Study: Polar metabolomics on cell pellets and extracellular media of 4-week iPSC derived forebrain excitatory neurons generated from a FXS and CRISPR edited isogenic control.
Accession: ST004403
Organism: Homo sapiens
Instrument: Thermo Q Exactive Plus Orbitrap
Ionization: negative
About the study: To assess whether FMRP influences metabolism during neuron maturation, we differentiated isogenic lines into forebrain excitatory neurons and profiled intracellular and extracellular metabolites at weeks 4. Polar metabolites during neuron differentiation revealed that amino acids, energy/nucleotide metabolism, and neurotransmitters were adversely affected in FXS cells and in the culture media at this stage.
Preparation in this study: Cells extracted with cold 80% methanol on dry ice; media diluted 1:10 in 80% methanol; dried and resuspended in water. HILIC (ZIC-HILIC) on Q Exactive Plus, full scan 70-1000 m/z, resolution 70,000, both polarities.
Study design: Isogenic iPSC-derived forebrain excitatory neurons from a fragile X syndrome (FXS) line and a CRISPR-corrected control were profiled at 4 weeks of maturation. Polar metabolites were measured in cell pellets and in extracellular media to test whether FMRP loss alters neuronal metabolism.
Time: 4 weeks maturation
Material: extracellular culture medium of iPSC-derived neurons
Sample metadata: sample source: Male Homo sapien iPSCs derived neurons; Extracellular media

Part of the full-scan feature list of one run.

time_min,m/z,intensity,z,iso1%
7.22,106.048,8.6e4,-,-
7.22,171.831,8.5e4,-,-
7.23,279.053,4.0e5,1,17
7.23,309.064,9.3e4,-,-
7.25,191.056,6.0e5,-,-
7.25,215.032,4.5e5,-,-
7.25,328.169,2.4e5,1,22
7.25,329.153,1.6e5,-,-
7.25,170.832,9.4e4,-,-
7.25,170.046,9.4e4,-,-
7.25,212.057,9.3e4,-,-
7.25,217.073,9.0e4,-,-
7.25,158.060,8.9e4,-,-
7.27,165.837,6.5e5,-,-
7.27,269.015,3.3e5,-,-
7.27,138.874,2.6e5,-,-
7.27,136.876,2.5e5,-,-
7.27,201.088,1.5e5,-,-
7.27,311.045,1.5e5,-,-
7.27,314.086,1.4e5,-,-
7.27,194.996,1.1e5,-,-
7.28,293.055,1.5e5,-,-
7.28,313.042,9.0e4,-,-
7.30,163.839,6.0e5,-,-
7.30,316.981,5.0e5,-,-
7.30,209.934,4.4e5,-,-
7.30,238.007,3.7e5,-,-
7.30,253.087,3.1e5,-,-
7.30,132.867,2.0e5,-,-
7.30,245.043,1.7e5,-,-
7.30,212.928,1.2e5,-,-
7.30,315.985,1.0e5,-,-
7.30,306.120,9.9e4,-,-
7.30,280.104,9.8e4,-,-
7.30,295.051,9.4e4,-,-
7.32,172.957,6.4e5,-,-
7.32,332.916,4.9e5,-,-
7.32,175.024,2.5e5,-,-
7.32,274.094,2.5e5,1,16
7.32,287.912,2.5e5,1,8
7.32,406.903,2.3e5,-,-
7.32,188.093,2.2e5,-,-
7.32,211.931,1.9e5,-,-
7.32,167.833,1.7e5,-,-
7.32,270.798,1.7e5,-,-
7.32,277.932,1.3e5,-,-
7.32,118.000,1.1e5,-,-
7.32,251.945,1.1e5,-,-
7.32,168.102,9.4e4,-,-
7.32,155.910,8.6e4,-,-
7.32,230.103,5.1e5,1,7
7.32,329.923,3.0e5,-,-
7.32,396.078,2.0e5,1,12
7.32,248.114,1.0e5,-,-
7.34,169.097,3.7e5,-,-
7.34,257.925,2.2e5,-,-
7.34,220.083,1.7e5,-,-
7.34,218.104,1.4e5,-,-
7.34,300.090,1.2e5,-,-
7.34,210.842,1.1e5,-,-
7.34,209.060,8.8e4,-,-
7.37,246.057,4.8e5,-,-
7.37,328.081,1.7e5,-,-
7.37,274.034,8.7e4,-,-
7.37,252.942,3.7e5,-,-
7.37,248.054,1.9e5,-,-
7.37,268.902,1.2e5,-,-
7.39,336.899,4.9e5,1,23
7.39,179.056,4.4e5,-,-
7.39,146.866,3.6e5,-,-
7.39,234.922,2.0e5,-,-
7.39,234.931,1.6e5,-,-
7.39,254.939,1.6e5,-,-
7.39,307.985,1.5e5,-,-
7.39,108.901,1.4e5,-,-
7.39,266.804,1.3e5,-,-
7.39,215.010,1.2e5,-,-
7.39,174.946,1.1e5,-,-
7.39,396.866,1.1e5,-,-
7.39,348.889,1.0e5,-,-
7.39,315.905,9.3e4,-,-
7.39,333.916,9.3e4,-,-
7.42,158.081,3.9e5,-,-
7.42,144.869,3.7e5,-,-
7.42,364.890,3.1e5,1,19
7.42,310.903,3.0e5,1,26
7.42,197.957,2.9e5,-,-
7.42,292.892,2.5e5,-,-
7.42,78.958,2.2e5,-,-
7.42,346.892,2.2e5,-,-
7.42,259.921,2.0e5,1,6
7.42,370.869,1.7e5,1,26
7.42,219.052,1.5e5,-,-
7.42,335.903,1.3e5,-,-
7.42,199.954,1.3e5,-,-
7.42,346.879,8.6e4,-,-
7.42,260.918,8.6e4,-,-
7.44,207.068,5.3e5,-,-
7.44,134.883,2.8e5,-,-
7.44,233.924,2.6e5,-,-
7.44,152.883,2.4e5,-,-
7.44,144.066,2.3e5,-,-
7.44,192.066,2.0e5,-,-
7.44,154.947,1.9e5,-,-
7.44,275.936,1.8e5,-,-
7.44,206.072,1.5e5,-,-
7.44,379.136,1.5e5,1,10
7.44,148.863,1.3e5,-,-
7.44,143.035,1.1e5,-,-
7.44,115.029,1.1e5,-,-
7.44,163.039,1.0e5,-,-
7.44,380.906,9.8e4,-,-
7.44,338.895,8.6e4,-,-
7.44,132.945,8.4e4,-,-
7.46,276.932,6.6e5,-,-
7.46,162.842,5.9e5,-,-
7.46,164.839,5.7e5,-,-
7.46,191.019,5.3e5,-,-
7.46,117.018,4.6e5,-,-
7.46,377.086,4.1e5,1,13
7.46,311.912,3.2e5,-,-
7.46,119.034,2.7e5,-,-
7.46,150.886,2.4e5,-,-
7.46,268.801,2.2e5,-,-
7.46,166.835,2.1e5,-,-
7.46,134.048,1.7e5,-,-
7.46,116.003,1.6e5,-,-
7.46,371.009,1.5e5,1,8
7.46,389.020,1.2e5,1,13
7.46,168.831,1.2e5,-,-
7.46,441.001,1.0e5,-,-
7.46,267.035,8.6e4,-,-
7.46,278.929,8.4e4,-,-
7.46,110.925,8.4e4,-,-
7.47,284.050,6.7e5,-,-
7.47,363.023,4.1e5,1,13
7.49,129.055,7.2e5,-,-
7.49,105.018,2.3e5,-,-
7.49,155.910,1.9e5,-,-
7.49,157.907,1.7e5,-,-
7.49,290.089,1.5e5,-,-
7.49,88.003,1.4e5,-,-
7.49,187.097,1.2e5,-,-
7.49,99.008,1.0e5,-,-
7.49,362.027,1.0e5,-,-
7.51,172.062,6.7e5,-,-
7.51,201.078,5.0e5,-,-
7.51,210.078,4.3e5,-,-
7.51,152.046,3.9e5,-,-
7.51,200.094,3.8e5,-,-
7.51,89.013,3.6e5,-,-
7.51,225.089,3.6e5,-,-
7.51,228.089,3.5e5,-,-
7.51,205.073,3.5e5,-,-
7.51,120.019,3.0e5,-,-
7.51,200.057,2.9e5,-,-
7.51,178.062,2.8e5,-,-
7.51,147.030,2.8e5,-,-
7.51,155.035,2.8e5,-,-
7.51,94.003,2.8e5,-,-
7.51,140.046,2.6e5,-,-
7.51,169.051,2.6e5,-,-
7.51,116.034,2.4e5,-,-
7.51,142.040,2.4e5,-,-
7.51,158.035,2.3e5,-,-
7.51,160.062,2.3e5,-,-
7.51,135.019,2.3e5,-,-
7.51,241.084,2.2e5,-,-
7.51,255.100,2.2e5,-,-
7.51,229.084,2.1e5,-,-
7.51,242.105,2.1e5,-,-
7.51,176.082,2.1e5,-,-
7.51,107.037,2.0e5,-,-
7.51,226.073,2.0e5,-,-
7.51,203.057,2.0e5,-,-
7.51,182.047,2.0e5,-,-
7.51,172.051,1.9e5,-,-
7.51,147.055,1.9e5,-,-
7.51,151.062,1.8e5,-,-
7.51,213.078,1.8e5,-,-
7.51,232.084,1.8e5,-,-
7.51,162.030,1.8e5,-,-
7.51,137.046,1.8e5,-,-
7.51,149.035,1.8e5,-,-
7.51,149.054,1.7e5,-,-
7.51,239.105,1.7e5,-,-
7.51,155.045,1.7e5,-,-
7.51,170.046,1.6e5,-,-
7.51,148.062,1.6e5,-,-
7.51,207.088,1.6e5,-,-
7.51,177.041,1.6e5,-,-
7.51,190.062,1.6e5,-,-
7.51,176.057,1.6e5,-,-
7.51,172.070,1.6e5,-,-
7.51,104.024,1.6e5,-,-
7.51,230.068,1.6e5,-,-
7.51,217.073,1.6e5,-,-
7.51,153.030,1.5e5,-,-
7.51,240.089,1.5e5,-,-
7.51,244.084,1.5e5,-,-
